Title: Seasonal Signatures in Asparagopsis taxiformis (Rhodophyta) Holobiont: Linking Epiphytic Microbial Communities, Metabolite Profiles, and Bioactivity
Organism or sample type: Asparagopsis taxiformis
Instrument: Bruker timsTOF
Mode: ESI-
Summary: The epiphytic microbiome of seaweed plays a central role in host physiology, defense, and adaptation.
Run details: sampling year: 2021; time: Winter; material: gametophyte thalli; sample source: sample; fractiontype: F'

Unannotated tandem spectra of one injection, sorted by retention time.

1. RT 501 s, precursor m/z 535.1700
126.9049=100%

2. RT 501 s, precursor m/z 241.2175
241.2174=100%; 224.0629=15%

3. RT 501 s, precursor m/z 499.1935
126.9050=100%

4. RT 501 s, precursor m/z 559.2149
126.9050=100%

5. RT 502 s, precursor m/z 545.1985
172.9093=9%; 126.9053=100%

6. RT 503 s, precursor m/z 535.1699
126.9052=100%

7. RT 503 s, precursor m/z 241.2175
241.2157=100%

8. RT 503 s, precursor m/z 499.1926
126.9052=100%

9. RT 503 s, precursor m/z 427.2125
379.1881=100%; 309.2087=82%

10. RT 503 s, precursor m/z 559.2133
126.9051=100%

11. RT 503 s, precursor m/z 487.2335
427.2102=88%; 341.2134=100%

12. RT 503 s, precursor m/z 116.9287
116.9299=100%

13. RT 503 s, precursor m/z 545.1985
126.9051=100%

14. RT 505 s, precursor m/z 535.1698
126.9052=100%

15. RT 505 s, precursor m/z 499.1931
126.9049=100%

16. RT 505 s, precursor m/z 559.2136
126.9051=100%

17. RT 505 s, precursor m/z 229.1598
229.1593=100%

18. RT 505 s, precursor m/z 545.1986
172.9116=8%; 126.9050=100%

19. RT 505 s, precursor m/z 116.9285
116.9288=100%; 100.9256=43%

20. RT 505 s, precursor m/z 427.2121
427.2822=100%

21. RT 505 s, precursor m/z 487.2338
427.2159=71%; 153.0228=59%; 126.9039=100%

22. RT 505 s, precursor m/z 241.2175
241.2172=100%

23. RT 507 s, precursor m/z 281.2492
281.2491=100%; 281.2460=100%

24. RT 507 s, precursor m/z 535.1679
473.3884=6%; 126.9050=100%

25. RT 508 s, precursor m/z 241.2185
241.2169=100%

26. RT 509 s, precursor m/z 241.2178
241.2174=100%

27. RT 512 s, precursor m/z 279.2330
279.2325=100%

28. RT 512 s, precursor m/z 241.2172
241.2178=100%

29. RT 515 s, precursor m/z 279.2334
279.2327=100%; 198.9060=9%

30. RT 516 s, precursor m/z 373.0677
373.0686=61%; 219.2543=12%; 126.9045=100%

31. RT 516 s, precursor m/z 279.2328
279.2327=100%

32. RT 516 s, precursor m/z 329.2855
329.2879=100%; 313.2559=10%; 311.2776=9%

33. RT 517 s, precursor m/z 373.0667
373.0669=100%; 126.9061=36%

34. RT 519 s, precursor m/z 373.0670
373.0664=100%; 126.9051=45%

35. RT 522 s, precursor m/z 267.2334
267.2333=100%

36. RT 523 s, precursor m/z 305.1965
305.1953=25%; 290.1687=18%; 289.1660=47%; 219.0876=100%; 164.9262=8%

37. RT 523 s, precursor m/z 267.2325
267.2332=100%

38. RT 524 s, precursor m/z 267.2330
267.2337=100%

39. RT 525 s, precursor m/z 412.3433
351.2706=100%

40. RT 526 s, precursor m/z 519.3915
473.3892=100%

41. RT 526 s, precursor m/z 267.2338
267.2321=100%; 204.9124=16%

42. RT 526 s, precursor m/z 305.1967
305.1968=79%; 290.1676=37%; 289.1664=100%; 220.0906=43%; 219.0886=84%; 219.0728=23%

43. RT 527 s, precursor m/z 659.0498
126.9051=100%

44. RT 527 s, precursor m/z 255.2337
255.2342=100%

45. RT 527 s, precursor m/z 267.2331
267.2329=100%

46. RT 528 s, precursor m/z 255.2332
255.2336=100%

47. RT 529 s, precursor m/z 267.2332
267.2331=100%

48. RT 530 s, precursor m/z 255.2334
255.2330=100%

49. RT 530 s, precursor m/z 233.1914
233.1909=100%

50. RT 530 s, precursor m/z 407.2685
407.2628=39%; 390.2555=33%; 389.2556=100%

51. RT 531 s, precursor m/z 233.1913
233.1908=100%

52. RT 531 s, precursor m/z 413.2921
172.0349=100%

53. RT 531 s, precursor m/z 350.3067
350.3037=100%; 289.1602=59%; 255.2322=77%

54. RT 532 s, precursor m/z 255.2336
255.2335=100%

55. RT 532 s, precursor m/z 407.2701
407.2647=45%; 392.2345=8%; 391.2562=11%; 391.2358=13%; 390.2592=44%; 389.2547=100%; 336.3259=8%

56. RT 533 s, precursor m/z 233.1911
233.1915=100%; 196.9030=15%

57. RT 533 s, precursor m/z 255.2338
255.2342=100%

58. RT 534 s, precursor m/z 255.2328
255.2327=100%

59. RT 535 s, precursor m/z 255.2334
255.2330=100%

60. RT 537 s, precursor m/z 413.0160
370.2843=100%; 350.3058=96%

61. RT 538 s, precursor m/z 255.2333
255.2335=100%; 237.2242=1%

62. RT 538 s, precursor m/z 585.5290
256.2370=14%; 255.2334=100%

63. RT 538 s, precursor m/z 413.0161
413.0158=82%; 367.2667=80%; 350.3093=100%; 347.2366=88%

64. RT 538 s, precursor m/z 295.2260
155.1458=100%

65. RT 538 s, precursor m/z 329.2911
329.2885=100%; 314.2638=3%; 313.2599=9%; 312.2777=3%; 311.2770=12%

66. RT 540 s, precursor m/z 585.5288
256.2373=14%; 255.2333=100%

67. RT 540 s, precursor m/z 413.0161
413.0166=95%; 379.2300=100%; 350.3027=93%

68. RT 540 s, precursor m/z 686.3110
255.2340=35%; 126.9058=100%

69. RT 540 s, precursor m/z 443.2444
112.9875=100%

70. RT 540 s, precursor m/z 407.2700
407.2682=79%; 390.2574=45%; 389.2570=100%

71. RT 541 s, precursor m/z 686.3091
597.3028=100%; 186.2769=86%

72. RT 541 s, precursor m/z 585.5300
256.2366=20%; 255.2334=100%

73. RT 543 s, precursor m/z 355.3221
355.3238=100%; 255.2350=15%

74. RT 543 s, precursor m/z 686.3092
604.1479=80%; 523.2274=100%; 312.2948=72%; 256.8342=77%; 240.8339=88%; 126.9066=88%
